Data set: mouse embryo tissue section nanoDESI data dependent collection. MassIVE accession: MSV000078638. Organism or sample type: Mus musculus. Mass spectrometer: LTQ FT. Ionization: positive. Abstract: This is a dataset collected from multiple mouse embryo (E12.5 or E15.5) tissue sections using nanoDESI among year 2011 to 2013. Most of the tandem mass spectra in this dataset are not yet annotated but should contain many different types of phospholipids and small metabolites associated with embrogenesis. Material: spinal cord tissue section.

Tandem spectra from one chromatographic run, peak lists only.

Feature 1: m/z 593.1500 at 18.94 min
strong (>30%): 355.268
medium (5-30%): 574.415 533.276 485.027 552.458 223.992 576.819 502.339 565.546 515.918 527.745
weak (<5%): 519.187 371.414 520.790 402.102 390.063 339.244 267.106 332.144 575.026 305.332 492.326 424.792 419.860 421.044 484.111 534.361 547.111

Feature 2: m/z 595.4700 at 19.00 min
strong (>30%): 357.307 355.060
medium (5-30%): 356.438 353.184 470.913 578.357 300.857 549.352 282.242 463.452 371.969 221.210 567.333 437.373 371.079 514.847
weak (<5%): 372.980 511.037 576.375 416.216 251.146 502.053

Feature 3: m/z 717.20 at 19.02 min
strong (>30%): 698.385 659.071 653.663 699.318
medium (5-30%): 495.732 372.001 656.136 689.933 573.412 660.952 474.725 599.928 623.815 527.820 405.411 615.991 397.096 392.311 429.275 503.301 620.684 650.310 683.105 523.482 537.286 631.982 439.398 657.256 608.002 242.230 558.066 607.195 627.189 685.033 446.227 534.797

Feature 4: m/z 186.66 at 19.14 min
strong (>30%): 169.092
medium (5-30%): 155.168 122.862
weak (<5%): 150.967 167.194 105.062 116.155 117.044 125.153 126.921 86.890 170.049

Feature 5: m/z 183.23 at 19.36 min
strong (>30%): 155.027
medium (5-30%): 127.023 165.165 105.025 156.015
weak (<5%): 123.050 137.158 98.913 95.081 102.104 166.160 109.141 164.157 147.130 138.098 106.043 139.082

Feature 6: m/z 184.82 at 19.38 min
strong (>30%): 167.091
medium (5-30%): 149.184 139.046 156.142 166.185 106.955 126.928 104.965 121.160 97.081
weak (<5%): 102.002 141.025 111.066 125.141 155.004 151.081 114.129 98.044 121.898 113.058 169.109 109.040 68.988 168.165 105.891

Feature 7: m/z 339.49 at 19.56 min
strong (>30%): 320.205 321.232 266.151 308.167 310.357 280.104 292.272 220.229 294.182 291.271 206.168 312.017
medium (5-30%): 179.994 227.125 248.264 278.285 235.146 311.361 158.869 267.196 167.099 279.222 235.957 306.130 246.137 214.014 322.166 226.054 250.285 293.028 203.238 207.127 196.960 281.197 296.229 193.118

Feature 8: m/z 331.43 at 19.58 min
strong (>30%): 313.236 312.294 288.318 314.331 253.023 286.271 285.334
medium (5-30%): 181.012 272.997 257.978 315.368 219.058 206.127 254.944 254.045 287.258 242.130 215.075 302.173 202.904 228.038 191.189 206.902 174.917 271.040 151.018 218.100 195.182 204.135 263.943 197.046 269.136 227.290 229.911 191.883 183.185

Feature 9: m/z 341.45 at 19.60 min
strong (>30%): 325.088 326.061
medium (5-30%): 116.919 323.209 324.004 211.103
weak (<5%): 157.199 261.192 286.274 183.145 321.053 235.221 212.135 185.208 115.065 243.203 183.873 263.253

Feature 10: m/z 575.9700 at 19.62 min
strong (>30%): 517.154 516.057
medium (5-30%): 558.113 557.069 532.084 559.233 393.294 530.090 502.468 451.131 529.054 531.208 508.042 305.013 533.165 513.220 384.898 491.947 514.154 515.017 500.606 544.221 460.824 419.297 519.142 546.293 459.303
weak (<5%): 548.187 382.973 294.161 507.037 505.233 428.096 464.036 543.244 326.315

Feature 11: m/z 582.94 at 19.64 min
strong (>30%): 565.193 523.249 537.347 563.853 566.075 536.459 194.139 426.432 492.952 321.235 525.961
medium (5-30%): 564.465 238.124 430.882 459.328 443.742 428.316 539.973 524.072 377.082 442.275 354.238 228.241 522.122 408.038 509.125 423.366 447.406 280.320 399.199 525.064 479.332 454.257 339.325 469.547 553.967

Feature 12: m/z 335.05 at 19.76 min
strong (>30%): 149.047
medium (5-30%): 223.221 218.184 317.060 305.157 260.057 173.195 275.179 232.812 316.071 318.128 306.756 162.071 258.992 129.086 167.128 299.125 303.187 304.244 289.246 287.989 188.980 228.013 205.009
weak (<5%): 191.112 241.094 137.087 273.184 237.163 130.150

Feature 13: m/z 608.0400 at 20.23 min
strong (>30%): 549.174 590.176 548.078 589.201 564.168 547.065 591.134 560.894
medium (5-30%): 563.028 417.137 533.952 562.320 561.566 565.062 506.198 538.917 550.983 545.155 493.707 491.365 580.341 550.133 425.248 473.226 524.181 546.182 581.270 517.205 483.405 433.244 526.012 507.290 321.155 535.095 539.933 525.061

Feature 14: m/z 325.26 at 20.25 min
strong (>30%): 307.119 289.081 212.959
medium (5-30%): 306.312 264.089 295.282 161.065 242.288 157.004 294.271 255.266 109.062 225.211 139.977 227.265 280.260 269.136
weak (<5%): 148.987

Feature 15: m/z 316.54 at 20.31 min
strong (>30%): 299.252 254.312 132.889
medium (5-30%): 208.069 256.285 148.879 219.267 213.186 109.000 195.068 115.019 99.896 258.326 128.889 299.954 156.831

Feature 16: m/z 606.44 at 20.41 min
strong (>30%): 547.274 587.431 546.276 559.354 588.396 545.378 321.145
medium (5-30%): 574.696 323.131 575.606 578.319 532.534 449.236 589.609 560.402 576.552 577.479 319.186 517.463 337.157 437.337 487.361 515.319 505.293 561.395 531.444 461.494 520.457 459.194 391.137 579.341 463.404 562.347 422.440 502.521 447.265

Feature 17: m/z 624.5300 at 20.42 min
strong (>30%): 607.242 606.295 564.555 565.364 605.659 577.246 563.432 467.135 493.322 579.220 594.209 353.129 612.622 551.554 326.066 337.128 321.326 605.057 352.175 479.371 595.115 442.275 482.337 449.020 441.191 555.321 577.986 466.018 567.475
medium (5-30%): 349.904

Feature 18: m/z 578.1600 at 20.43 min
strong (>30%): 519.175 559.676 518.143
medium (5-30%): 532.918 548.208 530.954 504.324 489.398 558.882 432.993 455.301 320.972 453.981 531.877 485.938 495.450 560.751 222.069 429.940 505.190 520.256 445.536 544.861 506.344 547.167 444.162 401.267 399.171 295.108 488.342 355.349 446.878 492.915 448.803 498.033
weak (<5%): 503.607

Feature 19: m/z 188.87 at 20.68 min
strong (>30%): 170.169 129.043 170.995 123.983 144.968
medium (5-30%): 156.200 116.911 173.145 91.984 114.849 144.025 160.856 159.968 69.923
weak (<5%): 78.986 60.051 155.098 148.171 151.936 129.921

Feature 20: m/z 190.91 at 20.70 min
strong (>30%): 173.017
medium (5-30%): 175.972 150.114 162.053 173.954 145.999
weak (<5%): 118.029

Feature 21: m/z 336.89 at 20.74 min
strong (>30%): 319.132 275.220 153.960 317.991 237.175 290.122 279.170 291.055
medium (5-30%): 266.300 277.244 263.192 263.940 260.184 292.217 304.221 221.247 305.208 262.225 320.070 177.102 191.080 306.188 207.940 164.121 219.187 249.171 295.982 272.230 231.140 166.113
weak (<5%): 209.194 202.233 310.126 268.945 122.093 252.993

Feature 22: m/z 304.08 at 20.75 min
strong (>30%): 287.107
medium (5-30%): 199.115 267.239 224.986
weak (<5%): 229.107 106.934 223.143 275.275 101.075 202.087 184.145 134.918 168.968 105.130 90.937 209.141 177.033 111.089 269.113

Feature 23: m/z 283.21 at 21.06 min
strong (>30%): 237.011 158.105 253.142 251.030 255.063 209.001
medium (5-30%): 207.200 125.940 265.146
weak (<5%): 223.179 97.870 159.158 227.051 154.195 266.066 238.208 126.967 225.987 264.249 193.097 239.240

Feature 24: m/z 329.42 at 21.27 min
strong (>30%): 252.981 251.072
medium (5-30%): 177.034 311.116 313.163 266.136 310.303 312.191 223.903 300.210 272.238 175.014 271.248 98.921
weak (<5%): 255.730 247.258 239.769 218.913 228.022 299.008 245.042 126.020 152.187 249.099 141.056 270.203 280.158 273.327 253.942 130.908 151.179

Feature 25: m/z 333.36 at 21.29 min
strong (>30%): 315.205
medium (5-30%): 273.039 254.859 177.087 185.089 305.364 298.124 182.068
weak (<5%): 316.217 256.060 207.125 233.088

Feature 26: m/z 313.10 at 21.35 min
strong (>30%): 295.239 204.992 149.161
medium (5-30%): 215.241 91.066 183.157 256.291 238.832 161.092 294.334 253.290 281.327 144.979 255.221 108.850 271.054 296.301 238.229 130.987 218.225
weak (<5%): 261.072 113.155

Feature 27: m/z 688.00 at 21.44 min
strong (>30%): 627.418 668.460
medium (5-30%): 669.502 629.365 628.307 641.366 643.327 655.480 640.328 405.365 545.467 626.551 658.522 659.318 642.218 615.448 503.493 657.472 670.400 568.830 618.925 597.457 612.273 404.353 530.326 677.615 449.246 660.275 664.254 553.328 656.829 671.693 654.678 562.395

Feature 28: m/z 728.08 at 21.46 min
strong (>30%): 669.433 668.428
medium (5-30%): 667.330 545.583 680.750 700.586 593.784 659.039 698.873 709.185 603.643 699.518 523.470 711.435 560.699 656.417 655.161 685.674 495.047 623.369 675.571
weak (<5%): 624.128 609.306 454.259 639.548 666.402 466.969 598.775 681.816 430.315 595.801 602.376 671.502 590.434 692.704 586.356

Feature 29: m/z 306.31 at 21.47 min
strong (>30%): 277.166
medium (5-30%): 278.185 259.127 180.080 147.924
weak (<5%): 201.123 179.025 288.214 215.177 273.184 241.177 261.145 260.043 263.060

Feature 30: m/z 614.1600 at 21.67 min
strong (>30%): 331.169 305.153
medium (5-30%): 330.041 431.264 332.248 206.150 306.270
weak (<5%): 430.219 357.984 596.208 567.112 597.086 357.124 467.260 567.777 555.868 486.514 509.398

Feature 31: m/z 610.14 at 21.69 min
strong (>30%): 355.162 267.077
medium (5-30%): 282.150 593.030 563.553 326.817 491.073 356.327 370.069 281.206 566.266 299.307 222.055 415.165 250.977 496.160
weak (<5%): 548.875 395.014 319.295 550.560 535.847 221.031 608.419 444.155 371.314 379.713 427.019 479.178 249.071 431.146 564.971 541.191 593.708 264.933 405.306 401.229

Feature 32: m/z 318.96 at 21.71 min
strong (>30%): 301.343 157.130 165.179
medium (5-30%): 242.246 123.058 243.020 291.316 189.073 219.122 191.219
weak (<5%): 208.136

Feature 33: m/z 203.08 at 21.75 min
strong (>30%): 185.115 157.092
medium (5-30%): 161.204 186.197 167.133 159.150 114.955 128.946 158.118 147.082 143.051 106.926 131.175
weak (<5%): 86.961 175.137 139.073 168.164 172.054 133.165 155.952 130.062 149.930 169.171 92.958 131.978 125.131

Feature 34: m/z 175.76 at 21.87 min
strong (>30%): 129.009
medium (5-30%): 158.194 157.176 159.084 131.019 87.066
weak (<5%): 129.962 133.131 142.894 147.068 119.044 105.032 148.042 82.926 98.947 94.064 115.084 143.935

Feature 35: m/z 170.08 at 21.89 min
strong (>30%): 151.017 151.983
medium (5-30%): 123.103 95.124 108.979 88.003 133.116 107.004 127.063 153.156
weak (<5%): 124.072 140.995 110.888 134.113 92.996 143.057 124.995 96.040 70.006 81.019 142.114 85.054 93.918 70.956 98.960 127.960 68.928 83.003

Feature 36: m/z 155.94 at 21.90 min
strong (>30%): 112.097 137.999
medium (5-30%): 58.056 113.067 110.117 136.899 126.944
weak (<5%): 71.945

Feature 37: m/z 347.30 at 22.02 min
strong (>30%): 329.296 303.329
medium (5-30%): 221.181 239.848 289.282 301.331 177.173 137.075 275.274

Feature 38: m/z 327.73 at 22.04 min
strong (>30%): 310.141 295.145 265.998 283.252 268.308
medium (5-30%): 309.225 296.130 238.155 282.197 294.316 260.040 311.078 267.159 180.162 281.263 253.145 237.152 254.133 284.221 298.151 216.122 222.007 197.100
weak (<5%): 280.132 166.098 171.155 239.206 181.089 211.113 201.873 278.164 224.042 300.002 291.341 242.275 221.063

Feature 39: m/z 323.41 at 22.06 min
strong (>30%): 304.141 191.995 295.248 305.252 277.327 165.987 306.322
medium (5-30%): 235.014 278.141 220.888 280.185 243.186 197.912 148.100 197.077 143.044 250.077 219.202 208.204 296.247 234.171 262.330

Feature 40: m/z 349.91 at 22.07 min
strong (>30%): 331.275 321.323 303.090
medium (5-30%): 291.200 319.226 304.085 289.136 305.255 277.180 215.111 287.263 249.158 317.177 322.211 261.125 273.170 193.158 247.286 263.323 187.017 243.254 224.102 279.132 181.143 237.165
weak (<5%): 194.152 151.196 317.961 148.084 166.012 179.017 306.121 282.045 125.042 183.846 136.041
